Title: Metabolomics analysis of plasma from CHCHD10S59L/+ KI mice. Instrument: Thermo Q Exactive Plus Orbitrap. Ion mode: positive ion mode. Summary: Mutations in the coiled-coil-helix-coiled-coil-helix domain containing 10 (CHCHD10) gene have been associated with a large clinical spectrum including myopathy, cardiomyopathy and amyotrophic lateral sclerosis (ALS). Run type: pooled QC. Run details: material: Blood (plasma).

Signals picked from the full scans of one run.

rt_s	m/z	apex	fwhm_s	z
373	128.071	1.3e6	3	-
373	266.056	1.3e6	2	-
373	310.057	1.0e6	4	1
373	378.008	7.5e5	2	-
373	72.082	5.1e5	2	-
373	657.369	4.4e5	3	1
374	141.066	1.8e6	3	1
374	288.038	1.3e6	2	-
374	270.065	9.5e5	3	-
374	288.075	4.8e5	3	-
374	123.056	7.3e5	2	-
374	61.041	7.2e5	3	-
374	74.097	8.0e5	3	-
374	685.965	5.4e5	7	1
374	226.987	4.2e5	2	-
375	288.218	1.2e6	3	1
375	136.112	5.9e5	4	-
375	414.014	1.1e6	8	1
375	549.989	1.1e6	7	1
375	482.001	1.1e6	8	-
376	281.905	8.0e5	9	-
376	617.977	6.3e5	8	1
376	116.107	5.0e5	5	-
376	83.061	1.2e6	3	-
376	72.082	7.7e5	5	-
376	278.038	1.2e6	6	1
377	149.060	6.9e5	7	-
377	131.050	5.2e5	7	-
377	86.061	5.1e5	12	-
377	118.066	9.7e5	6	1
377	82.946	6.1e5	2	-
377	397.112	4.0e5	4	1
377	465.100	5.6e5	4	-
378	191.082	5.0e5	3	1
378	143.082	4.2e5	1	-
379	61.041	7.4e5	2	-
379	83.061	1.2e6	5	-
379	567.239	8.9e5	3	1
380	198.975	7.2e5	2	-
380	274.202	4.9e5	3	1
380	308.159	4.2e5	3	1
380	286.177	1.0e6	2	1
380	60.045	4.2e5	17	-
380	132.102	2.5e6	13	-
380	248.126	1.6e6	5	1
381	80.949	1.6e6	1	-
381	230.064	1.4e6	1	-
381	211.069	7.5e5	1	-
381	82.946	5.6e5	1	-
381	74.061	5.3e5	23	-
381	559.333	1.0e6	2	1
381	312.108	8.2e5	2	1
381	186.161	4.4e5	2	-
382	252.075	1.4e6	3	1
382	136.112	8.7e5	11	-
382	289.101	1.3e6	2	1
382	150.128	6.8e5	11	1
382	124.087	5.0e5	21	-
382	172.134	4.7e5	31	-
382	577.413	4.6e5	2	1
382	267.117	3.0e6	2	1
382	362.242	5.9e5	2	1
382	222.149	4.5e5	4	1
382	366.276	4.2e5	2	1
382	61.041	8.2e5	4	-
382	317.184	6.6e5	2	1
383	158.118	1.3e6	2	1
383	140.071	6.4e5	5	-
383	196.145	6.3e5	2	-
383	295.202	5.2e5	2	1
383	158.154	4.2e5	14	-
383	171.150	4.2e5	30	-
383	116.071	2.5e6	46	-
383	181.109	1.4e6	2	1
383	282.230	1.1e6	2	1
383	543.428	4.4e5	2	1
383	237.197	4.3e5	2	1
383	152.107	4.0e5	2	-
383	88.076	1.9e6	30	-
383	113.071	1.1e6	2	1
383	283.112	5.4e5	2	1
383	214.144	4.5e5	2	-
383	223.142	1.7e6	3	1
383	85.065	5.7e5	2	-
383	129.103	4.9e5	2	-
383	144.983	4.9e5	12	-
384	172.170	7.7e5	2	1
384	70.066	4.3e5	19	-
384	86.061	5.8e5	10	-
384	130.123	4.0e5	2	-
384	173.079	5.9e5	15	-
384	182.986	5.8e5	25	-
384	83.061	1.6e6	8	-
384	176.129	1.3e6	2	1
385	230.064	1.4e6	6	-
385	211.069	7.1e5	6	-
385	114.067	5.9e5	30	-
385	237.158	5.5e5	5	-
386	74.097	1.2e6	28	-
387	497.348	1.7e6	3	1
387	288.171	6.0e5	3	1
388	301.213	6.6e5	6	1
389	146.118	4.6e5	4	1
389	150.078	7.8e5	3	1
390	246.207	1.3e6	4	1
390	61.041	6.5e5	1	-
391	492.252	4.7e5	4	1
392	329.143	9.2e5	7	1
392	427.391	4.5e5	4	1
392	449.373	4.2e5	5	1
392	475.365	1.5e6	3	1
392	61.041	6.5e5	3	-
392	312.041	3.0e6	9	1
392	364.122	8.7e5	6	1
392	397.131	8.5e5	7	-
392	465.118	4.2e5	7	-
393	215.176	5.9e5	6	-
393	244.054	4.6e5	8	-
393	87.100	2.8e6	8	1
394	314.281	4.2e5	6	-
394	132.118	4.5e5	6	-
395	273.218	7.1e5	5	1
395	86.061	5.5e5	4	-
396	246.207	1.7e6	3	1
396	61.041	6.5e5	2	-
396	74.061	4.5e5	36	-
397	364.122	8.1e5	3	1
397	86.061	5.1e5	4	-
398	116.108	2.0e6	4	1
398	83.061	1.1e6	12	-
398	61.041	6.2e5	3	-
398	158.964	4.7e5	3	-
399	338.245	2.5e6	5	1
399	362.021	1.0e6	5	-
399	360.227	1.1e6	4	1
399	147.044	1.1e6	6	-
399	131.090	5.4e5	32	-
400	123.045	2.1e6	6	-
400	119.050	1.7e6	6	1
400	72.082	9.6e5	20	1
400	421.341	4.7e5	4	1
400	95.050	4.7e5	6	-
400	230.064	5.5e5	1	-
400	211.069	4.4e5	2	-
400	319.151	4.2e5	4	1
400	137.079	5.3e5	6	-
401	122.097	1.9e6	19	-
401	118.066	4.8e5	7	-
401	150.059	4.2e5	6	-
401	242.020	1.6e6	2	1
401	526.294	1.3e6	4	1
401	249.160	6.3e5	4	-
401	399.359	4.3e5	4	1
401	61.041	5.8e5	4	-
402	437.315	1.2e6	2	1
402	192.040	9.0e5	2	1
402	258.900	4.8e5	2	-
402	502.294	6.1e5	4	-
403	123.928	6.4e5	1	-
403	208.014	3.1e6	9	-
404	442.797	1.5e6	14	-
404	358.836	8.4e5	14	-
404	444.795	4.8e5	14	-
404	123.928	1.1e6	1	-
404	112.896	1.9e6	3	-
404	526.759	1.8e6	13	-
404	190.912	1.3e6	16	-
404	528.757	8.4e5	13	1
404	280.819	6.8e5	3	-
404	425.917	6.5e5	5	-
404	210.012	5.3e5	8	-
404	282.817	4.4e5	3	-
404	534.701	4.2e5	2	-
406	546.729	2.8e6	8	-
406	376.808	2.3e6	8	-
406	461.772	6.3e5	9	-
406	294.844	2.2e6	9	-
406	216.064	9.2e5	10	-
406	714.653	8.7e5	7	1
406	188.069	6.3e5	10	-
406	630.691	1.0e6	8	1
406	796.617	2.9e6	7	1
406	462.767	1.8e6	7	1
406	124.929	5.7e5	9	-
407	378.806	4.1e5	8	-
407	126.921	8.1e5	9	-
407	122.911	6.3e5	5	-
407	61.041	4.8e5	3	-
407	291.851	2.8e6	8	-
407	293.849	8.3e5	8	-
407	778.644	4.9e5	8	-
408	123.928	1.4e6	2	-
408	610.721	7.5e5	9	1
408	694.682	5.8e5	10	-
408	114.893	4.3e5	8	-
408	545.734	8.7e5	9	-
408	210.883	1.3e6	9	-
408	79.990	4.5e5	6	-
408	122.939	6.5e5	10	-
408	83.061	5.4e5	2	-
409	114.032	7.4e5	1	-
409	122.940	4.8e5	4	-
410	61.041	4.6e5	1	-
410	122.911	6.3e5	5	-
411	150.059	2.2e6	2	1
411	61.041	4.9e5	1	-
411	123.928	9.1e5	2	-
412	58.066	8.5e5	2	-
412	482.326	5.1e5	3	1
413	88.076	7.8e5	6	-
413	61.041	5.4e5	2	-
413	118.087	1.8e6	2	-
413	116.030	4.2e5	6	-
414	818.608	6.7e5	3	1
414	61.041	5.5e5	8	-
415	766.578	1.2e6	3	1
415	480.310	7.7e5	4	-
415	830.575	1.3e6	4	1
415	409.284	8.6e5	5	1
415	824.619	6.6e5	3	1
415	820.623	6.0e5	3	1
415	309.932	4.9e5	6	-
415	86.097	1.4e6	3	-
415	371.328	6.0e5	4	1
415	516.250	5.2e5	8	1
415	339.248	5.1e5	6	-
415	376.201	1.8e6	7	1
415	393.894	6.3e5	6	-
416	133.032	2.2e6	7	1
416	58.066	1.1e6	4	1
416	116.071	2.1e6	10	-
416	104.053	1.7e6	7	1
416	125.000	7.6e5	3	-
416	59.074	4.0e5	5	-
416	112.896	1.5e6	10	-
416	98.985	6.5e5	4	-
416	313.853	5.4e5	8	-
416	338.245	2.3e6	6	-
417	820.587	1.4e6	4	1
417	838.634	5.6e5	9	1
417	98.985	8.0e5	1	-
418	847.547	1.6e6	7	-
418	795.612	1.2e6	3	-
418	86.097	9.0e5	7	-
418	797.627	5.5e5	4	-
418	478.294	2.4e6	6	1
418	260.186	1.2e6	5	-
418	98.985	1.1e6	3	-
418	118.087	1.8e6	5	-
418	125.000	1.0e6	2	-
418	149.101	6.5e5	47	-
418	131.090	4.5e5	13	-
419	830.554	7.3e5	3	1
419	116.071	2.2e6	2	-
419	792.593	2.1e6	3	1
419	125.000	1.2e6	1	-
419	834.544	5.3e5	3	1
420	828.554	1.3e6	4	1
420	151.116	5.8e5	14	-
420	106.087	1.8e6	50	-
420	794.570	5.4e5	4	-
420	492.250	5.4e5	8	1
420	454.294	2.8e6	7	1
421	88.076	1.1e6	11	-
421	826.598	5.0e5	2	1
422	125.000	1.3e6	2	-
422	819.515	1.1e6	6	-
422	83.061	1.0e6	16	-
422	237.087	6.7e5	8	-
422	792.555	5.5e5	3	1
422	850.571	1.9e6	11	1
423	106.087	1.5e6	3	1
423	818.512	1.9e6	6	-
423	150.059	1.9e6	2	-
423	61.041	6.1e5	16	-
424	768.557	5.9e5	4	-
424	132.102	2.2e6	15	-
424	832.571	5.9e5	6	-
424	778.541	4.8e5	5	-
424	838.575	5.7e5	6	1
424	125.000	1.7e6	1	-
424	803.635	6.0e5	5	1
424	744.591	4.9e5	4	1
424	836.599	4.1e5	4	-
425	827.572	1.4e6	6	-
425	817.651	5.8e5	6	-
425	799.606	9.6e5	5	-
425	742.578	8.1e5	3	1
425	835.590	7.3e5	5	-
426	798.601	1.6e6	6	-
426	828.575	6.2e5	5	1
427	98.985	2.0e6	6	-
427	112.076	6.7e5	20	-
427	787.179	4.0e5	6	-
427	173.092	7.5e5	8	-
428	772.624	1.4e6	5	1
428	770.607	1.0e6	8	1
429	381.252	6.1e5	5	-
429	770.572	2.6e6	6	1
429	794.511	1.1e6	6	-
430	810.543	8.5e5	3	1
430	240.233	7.7e5	2	-
430	343.296	2.8e6	5	1
430	809.575	9.2e5	2	-
430	828.613	5.4e5	8	-
430	104.107	4.2e5	5	-
431	807.560	1.8e6	5	-
431	147.085	6.4e5	12	-
431	795.515	5.9e5	3	-
431	131.090	5.3e5	12	-
432	758.029	6.6e5	4	1
432	215.085	4.1e5	5	-
432	760.037	4.0e5	4	-
432	764.602	9.7e5	5	-
432	166.087	6.2e5	2	-
433	174.076	8.1e5	29	-
433	58.065	5.1e5	5	-
433	114.092	5.1e5	31	-
433	149.024	5.1e5	6	-
433	140.011	4.4e5	4	-
433	192.069	4.2e5	28	-
433	116.071	2.6e6	15	-
433	158.081	1.9e6	35	-
433	144.066	1.8e6	34	-
433	759.122	9.2e5	2	1
433	821.555	6.0e5	5	-
433	172.133	5.0e5	8	-
433	122.097	1.3e6	3	-
433	842.593	8.5e5	7	1
434	744.593	3.0e6	3	1
434	149.100	1.1e6	27	-
434	856.573	8.6e5	7	-
434	827.601	6.3e5	6	-
434	822.603	5.1e5	3	-
434	820.552	1.2e6	5	-
435	83.061	1.0e6	7	-
435	826.599	9.5e5	6	-
435	824.582	7.1e5	5	-
435	830.593	6.1e5	3	1
435	864.516	4.8e5	2	-
435	118.087	2.1e6	14	-
435	718.577	6.3e5	5	-
435	171.149	5.0e5	22	-
435	782.514	5.0e5	3	1
435	426.811	4.7e5	2	-
436	838.537	1.9e6	4	1
436	83.061	9.8e5	3	-
436	72.082	7.3e5	4	-
436	823.570	7.0e5	4	-
436	836.518	7.0e5	5	-
436	754.539	5.7e5	3	1
436	854.532	1.6e6	4	1
436	122.097	1.2e6	22	-
436	76.077	5.5e5	17	-
437	770.512	2.3e6	3	1
437	400.795	8.2e5	4	2
437	852.514	5.4e5	4	1
437	822.566	1.5e6	5	-
437	122.925	5.5e5	15	-
437	772.526	2.9e6	3	1
437	730.541	2.8e6	5	1
437	768.497	4.5e5	4	-
438	812.548	1.6e6	7	-
438	858.588	4.9e5	7	1
438	840.548	4.9e5	8	1
438	796.554	2.8e6	4	1
438	72.082	7.6e5	2	-
438	720.592	1.0e6	4	-
438	61.041	4.9e5	3	-
438	74.097	4.6e5	6	-
439	813.551	8.4e5	7	-
439	393.299	9.6e5	6	-
439	776.578	2.4e6	6	1
439	391.789	6.2e5	8	-
439	721.596	4.5e5	3	1
439	828.541	2.4e6	9	1
439	802.562	8.4e5	3	1
439	413.803	6.6e5	4	1
440	786.567	8.7e5	5	1
440	720.556	7.1e5	4	1
440	392.797	1.9e6	6	-
440	74.097	5.3e5	3	-
440	138.055	1.9e6	5	-
440	83.061	1.1e6	6	-
440	72.082	9.3e5	2	-
440	61.041	5.2e5	2	-
441	838.565	8.2e5	14	-
441	802.527	9.8e5	5	1
441	72.082	7.7e5	1	-
442	276.145	6.5e5	42	-
442	98.985	4.6e5	8	-
442	390.781	4.1e5	5	-
442	132.102	2.3e6	46	-
442	151.116	1.2e6	7	1
442	810.532	1.1e6	8	-
442	114.092	5.4e5	36	-
442	86.097	4.5e5	11	-
442	794.534	2.3e6	4	1
442	706.540	1.9e6	4	1
442	386.779	1.6e6	4	2
